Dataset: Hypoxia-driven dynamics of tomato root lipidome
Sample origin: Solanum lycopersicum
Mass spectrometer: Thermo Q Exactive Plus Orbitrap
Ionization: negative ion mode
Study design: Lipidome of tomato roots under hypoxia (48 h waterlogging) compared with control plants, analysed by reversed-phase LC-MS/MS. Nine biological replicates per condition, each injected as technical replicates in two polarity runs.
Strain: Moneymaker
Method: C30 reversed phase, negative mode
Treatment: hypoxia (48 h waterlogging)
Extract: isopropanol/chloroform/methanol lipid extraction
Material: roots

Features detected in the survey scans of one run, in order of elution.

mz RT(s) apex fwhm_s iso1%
113.0239 1154 1.3e5 4 -
782.5242 1154 1.2e5 7 -
144.9161 1154 8.5e4 7 -
142.9278 1154 6.1e5 7 -
131.9143 1154 3.1e5 25 -
115.8786 1154 1.1e5 15 -
158.9090 1154 1.1e5 16 -
144.8654 1154 8.6e4 26 -
158.9897 1155 1.0e5 33 -
115.9151 1156 1.1e5 8 -
160.9173 1157 4.5e5 34 -
117.9177 1157 4.4e5 4 -
100.9245 1157 3.9e5 5 -
112.9802 1157 1.5e5 12 -
856.6078 1157 9.2e4 14 -
783.5275 1157 7.0e4 6 -
112.9450 1159 1.8e5 16 -
956.6654 1160 7.0e4 14 -
159.9777 1161 6.1e5 130 -
100.9245 1161 3.7e5 5 -
158.9812 1161 1.2e5 44 -
160.9899 1161 8.3e4 37 -
144.9281 1161 1.0e5 16 -
160.9727 1164 5.5e5 124 -
113.9875 1164 5.3e5 13 -
117.9177 1164 5.0e5 11 -
114.9326 1164 4.7e5 51 -
868.6072 1164 2.9e5 16 57
102.9305 1164 1.1e5 28 -
814.5873 1164 8.9e4 6 57
128.9272 1164 8.1e4 85 -
146.9379 1164 7.1e4 13 -
131.0337 1165 1.1e5 420 -
115.9593 1165 9.8e4 22 16
218.8773 1165 8.9e4 271 -
768.5971 1165 6.9e4 8 75
115.9151 1165 1.2e5 15 -
101.9226 1165 1.2e5 132 -
144.9165 1165 9.5e4 15 -
112.9808 1167 1.5e5 9 -
134.9264 1167 6.8e4 35 -
113.0236 1168 1.7e5 5 -
112.9800 1168 1.7e5 10 -
879.6353 1168 1.5e5 10 48
115.9153 1168 1.1e5 9 -
898.6545 1168 1.1e5 12 68
115.8795 1168 1.1e5 12 -
130.9277 1169 3.1e5 30 -
158.9104 1169 9.5e4 10 -
144.9281 1169 8.8e4 12 -
134.9205 1170 1.6e5 37 -
826.5875 1170 1.3e5 15 -
101.9399 1170 1.2e5 29 -
142.9278 1172 6.4e5 12 -
134.8934 1172 4.7e5 10 -
853.6199 1172 8.4e4 9 57
137.0232 1172 9.7e4 178 -
115.9154 1172 8.7e4 10 -
870.6218 1173 1.4e5 12 51
712.6100 1173 1.4e5 11 61
115.9153 1173 9.4e4 9 -
827.5897 1173 8.7e4 13 25
780.5974 1174 1.0e5 15 -
112.9896 1175 7.1e4 9 -
257.9083 1176 1.1e5 38 -
772.5863 1177 9.0e4 11 -
158.9895 1178 1.2e5 5 -
112.9800 1179 1.6e5 9 -
158.9896 1181 1.1e5 5 -
113.0232 1183 2.2e5 7 -
112.9895 1183 8.8e4 7 -
112.9802 1184 1.9e5 11 -
248.9602 1184 1.2e5 29 -
146.9222 1184 9.9e4 10 -
527.4467 1187 1.9e5 9 41
112.9457 1188 2.0e5 20 -
112.9803 1188 1.8e5 19 -
114.9884 1188 1.5e5 249 -
100.9244 1189 3.1e5 5 -
113.0237 1190 1.4e5 3 -
116.9232 1191 6.9e4 30 -
149.9357 1192 4.4e5 15 -
867.6354 1192 1.1e5 9 64
115.9150 1192 9.5e4 15 -
144.8656 1192 8.4e4 26 -
114.9326 1193 4.8e5 13 -
117.9177 1193 4.6e5 17 -
160.9172 1193 4.3e5 13 -
146.9205 1193 3.5e5 27 -
130.9277 1193 2.8e5 33 -
872.6832 1193 2.5e5 11 56
112.9882 1193 1.8e5 89 -
145.9255 1193 1.7e5 27 -
158.9896 1193 1.2e5 28 -
158.9812 1193 1.1e5 96 -
115.8787 1193 1.1e5 23 -
101.9399 1193 1.0e5 30 -
144.9282 1193 9.9e4 16 -
144.9161 1194 7.9e4 16 -
115.9606 1194 7.5e4 7 -
128.9272 1195 7.3e4 24 -
798.6022 1195 6.9e4 9 45
112.9805 1196 1.8e5 18 -
158.9678 1196 1.2e5 13 -
118.9314 1196 8.7e4 29 -
134.8933 1197 5.8e5 21 -
274.8957 1197 1.1e5 15 -
260.8989 1197 8.5e4 23 -
115.9226 1197 7.7e4 27 -
259.9005 1198 3.0e5 24 -
902.6937 1198 2.5e5 16 57
113.0227 1198 2.2e5 6 -
256.9062 1198 1.5e5 24 -
201.8583 1198 1.3e5 24 -
102.9305 1198 1.2e5 27 -
115.9591 1198 1.0e5 11 -
637.5889 1198 1.0e5 11 -
159.0381 1198 9.3e4 16 -
214.9086 1198 8.6e4 27 -
144.9776 1198 7.7e4 19 -
330.8569 1198 7.7e4 25 -
335.8559 1199 7.5e4 21 -
158.9680 1200 1.0e5 16 -
115.9405 1200 8.4e4 28 -
696.6148 1201 1.5e5 10 46
764.6023 1201 1.1e5 11 61
114.9326 1204 4.5e5 16 -
112.9802 1204 1.7e5 19 -
115.9153 1204 1.1e5 13 -
144.9162 1204 7.8e4 13 -
134.9205 1205 1.6e5 6 -
158.9687 1205 1.1e5 11 -
200.8581 1207 5.3e5 24 -
117.9177 1207 4.1e5 12 -
100.9245 1207 3.8e5 10 -
112.9450 1207 1.7e5 20 -
158.9092 1207 9.4e4 28 -
144.9282 1207 8.4e4 13 -
160.9172 1208 3.9e5 15 -
136.8903 1208 2.0e5 24 -
112.9892 1208 1.4e5 9 -
336.8555 1208 1.3e5 26 -
333.8558 1208 9.3e4 26 -
135.8936 1208 8.0e4 21 -
974.7216 1208 7.8e4 9 65
115.9604 1208 6.9e4 10 -
115.9155 1209 9.2e4 7 -
113.0232 1210 1.9e5 8 -
334.8546 1210 9.2e4 25 -
144.9295 1210 7.8e4 4 -
113.9875 1210 5.5e5 13 -
158.9676 1210 1.2e5 12 -
984.6444 1210 1.1e5 9 69
938.6552 1210 6.8e4 8 64
870.6673 1211 4.9e5 10 -
872.6737 1211 8.9e4 9 -
159.0406 1211 6.8e4 13 -
113.9248 1212 5.6e5 12 -
752.6022 1213 1.0e5 13 -
871.6709 1213 2.6e5 11 -
112.9458 1215 1.4e5 2 -
158.9896 1215 9.8e4 4 -
800.6085 1217 5.3e5 12 -
684.6148 1217 2.3e5 10 53
146.9222 1217 1.0e5 9 -
112.9462 1219 1.1e5 4 -
801.6111 1219 9.6e4 11 22
158.9894 1219 8.1e4 3 -
113.9875 1220 4.9e5 5 -
115.9150 1222 7.6e4 8 -
117.9177 1223 3.3e5 9 -
160.9172 1223 3.0e5 6 -
113.9875 1224 5.5e5 11 -
142.9277 1224 4.8e5 6 -
764.6022 1226 5.0e5 8 44
810.5922 1226 4.4e5 9 59
101.9400 1226 8.8e4 38 -
134.8933 1227 5.7e5 22 -
160.9173 1227 4.4e5 17 -
112.9801 1227 1.7e5 12 -
115.9150 1227 1.2e5 17 -
115.9589 1227 1.1e5 6 -
158.9675 1227 1.0e5 18 -
902.6943 1227 1.0e5 14 51
144.9163 1227 9.7e4 14 -
333.8559 1227 8.6e4 28 -
144.9776 1227 8.2e4 6 -
417.8757 1227 7.5e4 16 -
259.9005 1228 3.3e5 19 -
303.8984 1228 2.1e5 17 32
134.9205 1228 1.7e5 13 -
256.9062 1228 1.5e5 22 -
900.6700 1228 9.6e4 9 49
115.9227 1228 7.9e4 25 -
118.9228 1229 5.5e5 10 -
134.8935 1229 5.4e5 4 -
117.9177 1229 4.5e5 6 -
149.9357 1229 4.4e5 32 -
146.9205 1229 3.4e5 29 6
199.8503 1229 1.9e5 18 -
117.9236 1229 1.2e5 34 -
201.8583 1229 1.2e5 21 -
274.8957 1229 1.2e5 21 -
101.9226 1229 1.1e5 33 -
260.8990 1229 9.9e4 19 -
144.9280 1229 9.3e4 14 -
330.8569 1229 8.6e4 25 -
144.8656 1229 8.5e4 11 -
135.8935 1229 7.1e4 25 -
198.8636 1229 6.9e4 18 -
200.8581 1230 6.0e5 20 -
336.8555 1230 1.2e5 28 -
115.8788 1230 1.1e5 12 -
334.8546 1230 9.7e4 21 -
158.9097 1230 8.6e4 13 -
113.0240 1230 8.2e4 7 -
144.9168 1231 7.9e4 28 -
112.9450 1232 1.8e5 15 -
112.9803 1232 1.7e5 17 -
118.9314 1232 8.4e4 22 -
338.8574 1232 7.7e4 18 -
117.9177 1233 4.0e5 9 -
100.9245 1233 3.5e5 11 -
134.9205 1234 1.5e5 24 -
224.8798 1234 9.9e4 29 -
144.9282 1234 8.5e4 19 -
912.6700 1236 2.0e5 9 56
113.0234 1236 1.9e5 4 -
884.6385 1237 9.3e4 10 63
160.9343 1237 9.3e4 28 -
190.8875 1237 8.3e4 26 -
112.9802 1239 1.7e5 19 -
136.8904 1239 1.5e5 16 -
113.0226 1240 1.8e5 4 -
112.9463 1240 1.4e5 5 -
134.8935 1242 4.2e5 5 -
158.9678 1242 1.0e5 20 -
680.6176 1242 7.9e4 10 42
142.9278 1242 5.3e5 13 -
100.9245 1242 3.3e5 6 -
112.9449 1242 1.7e5 6 -
115.9153 1242 9.7e4 29 -
128.9272 1242 7.2e4 17 -
794.6128 1243 5.8e5 11 47
840.6025 1243 5.6e5 11 60
145.0494 1244 6.3e5 6 4
113.9875 1244 6.2e5 14 -
187.0967 1244 5.6e5 6 -
173.0809 1244 4.0e5 5 8
160.9173 1244 3.3e5 13 -
117.0179 1244 2.9e5 4 -
159.0651 1244 2.5e5 6 -
113.0238 1244 1.4e5 4 -
128.0339 1244 1.4e5 9 -
171.0653 1244 7.5e4 17 -
158.9110 1244 6.8e4 14 -
117.9177 1245 3.5e5 12 -
293.1758 1245 1.6e5 6 22
158.9896 1245 1.2e5 61 -
130.9277 1246 2.4e5 21 -
900.6699 1249 4.7e5 11 63
117.9177 1249 3.3e5 9 -
112.9802 1249 1.7e5 12 -
112.9454 1250 1.8e5 10 -
176.9123 1251 7.5e4 33 -
113.9875 1253 5.2e5 3 -
113.0227 1253 2.0e5 5 -
159.0386 1253 7.1e4 8 -
149.9357 1255 4.5e5 38 -
884.6856 1255 8.9e4 12 59
881.6511 1255 6.4e5 8 53
112.9799 1255 1.4e5 3 -
146.9222 1255 1.3e5 14 10
843.6354 1258 1.1e5 9 58
158.9678 1258 7.5e4 9 -
117.9177 1260 2.6e5 5 -
855.6354 1262 2.2e5 8 60
112.9801 1263 1.5e5 14 -
698.6305 1263 6.9e4 9 71
812.6171 1263 3.2e5 9 44
817.6206 1263 6.9e4 7 52
131.9143 1264 2.5e5 34 -
138.0184 1264 1.6e5 116 -
103.0386 1264 1.2e5 20 -
130.9277 1265 2.2e5 7 -
142.9278 1266 5.6e5 12 -
113.9875 1266 5.4e5 12 -
160.9173 1266 3.7e5 6 -
100.9245 1266 3.5e5 26 -
134.9205 1266 1.5e5 6 -
112.9443 1266 1.2e5 6 -
158.9674 1266 1.0e5 10 -
330.8569 1266 7.5e4 18 -
113.9875 1269 5.7e5 4 -
134.8936 1269 4.3e5 5 -
112.9802 1269 2.0e5 18 -
158.9678 1269 1.1e5 12 -
115.9151 1269 9.9e4 11 -
144.9161 1269 8.1e4 13 -
113.0230 1269 2.2e5 10 -
336.8555 1269 1.2e5 18 -
116.9236 1269 7.4e4 12 -
112.9883 1271 2.0e5 88 -
710.6306 1271 1.1e5 9 47
200.8581 1272 4.0e5 19 -
112.9453 1272 1.8e5 10 -
256.9062 1272 1.3e5 18 -
199.8503 1272 1.3e5 17 -
334.8547 1272 9.4e4 18 -
115.8789 1272 9.4e4 10 -
158.9096 1272 8.7e4 10 -
144.8657 1272 7.2e4 12 -
160.9344 1272 6.9e4 17 -
259.9005 1273 2.5e5 18 -
136.8904 1273 1.5e5 18 -
303.8984 1273 1.3e5 14 -
333.8558 1273 9.4e4 17 -
201.8583 1273 9.2e4 19 -
118.9228 1275 4.4e5 19 -
117.9177 1275 4.1e5 21 -
146.9206 1275 3.0e5 20 -
113.0230 1275 2.1e5 11 -
220.8769 1275 1.5e5 18 -
115.9595 1275 1.0e5 8 -
115.9154 1275 9.9e4 15 -
224.8798 1275 9.9e4 19 -
218.8774 1275 9.8e4 17 -
159.0391 1275 9.6e4 10 -
144.9282 1275 8.7e4 22 -
260.8990 1275 8.1e4 18 -
144.9781 1275 8.0e4 6 -
144.9164 1275 7.6e4 17 -
160.8915 1275 7.3e4 13 -
338.8575 1275 7.3e4 15 -
119.9229 1275 6.8e4 18 -
149.9357 1276 4.0e5 5 3
101.9400 1276 9.7e4 22 -
888.6698 1276 8.8e4 12 46
113.9875 1277 5.9e5 10 -
214.9087 1277 7.6e4 22 -
112.9804 1278 1.6e5 19 -
158.9681 1278 1.0e5 14 -
294.9502 1278 8.4e4 24 23
158.9684 1278 8.0e4 9 -
115.9155 1278 7.6e4 10 -
113.9875 1282 5.3e5 3 -
149.9357 1282 4.4e5 7 -
843.6355 1282 3.4e5 12 59
100.9245 1282 2.0e5 4 -
976.7375 1285 1.2e5 10 57
112.9456 1286 1.7e5 8 -
740.6414 1286 1.2e5 9 56
146.9223 1287 1.1e5 13 -
113.9875 1287 5.6e5 6 -
854.6186 1287 1.2e5 16 67
698.6306 1287 9.0e4 10 51
808.6287 1287 8.4e4 7 52
113.0221 1288 1.5e5 5 -
112.9806 1288 1.4e5 12 -
158.9098 1288 7.7e4 7 -
112.9802 1289 1.6e5 12 -
158.9675 1289 1.0e5 12 -
158.9895 1290 1.0e5 4 -
115.9149 1290 9.9e4 11 -
333.8558 1290 9.0e4 26 -
144.9162 1292 8.3e4 17 -
200.8581 1293 4.5e5 25 -
146.9205 1293 3.0e5 25 -
259.9006 1293 2.4e5 25 7
136.8904 1293 2.1e5 24 -
144.8657 1293 7.2e4 12 -
330.8569 1293 6.8e4 25 -
118.9228 1294 5.4e5 25 -
160.9173 1294 5.2e5 9 -
149.9357 1294 5.0e5 22 -
117.9177 1294 4.6e5 12 -
916.7099 1294 1.4e5 14 59
256.9062 1294 1.2e5 25 -
115.9151 1294 1.1e5 24 -
201.8583 1294 1.0e5 25 -
158.9808 1294 9.0e4 22 -
144.9281 1294 8.7e4 14 -
214.9086 1294 8.6e4 24 -
144.9172 1294 8.0e4 9 -
260.8989 1294 7.7e4 11 -
101.9227 1294 1.3e5 26 -
199.8503 1294 1.2e5 14 -
115.9596 1294 1.0e5 24 16
101.9399 1294 9.6e4 26 -
144.9788 1294 7.5e4 17 -
113.0228 1295 2.0e5 20 -
810.5558 1295 1.2e5 8 74
115.9589 1295 1.0e5 5 15
135.8936 1295 9.8e4 18 -
664.6244 1295 9.3e4 7 35
822.6136 1295 8.0e4 7 40
159.0381 1295 8.0e4 10 -
100.9245 1296 3.3e5 15 -
334.8547 1296 9.0e4 27 -
134.9205 1297 1.6e5 14 -
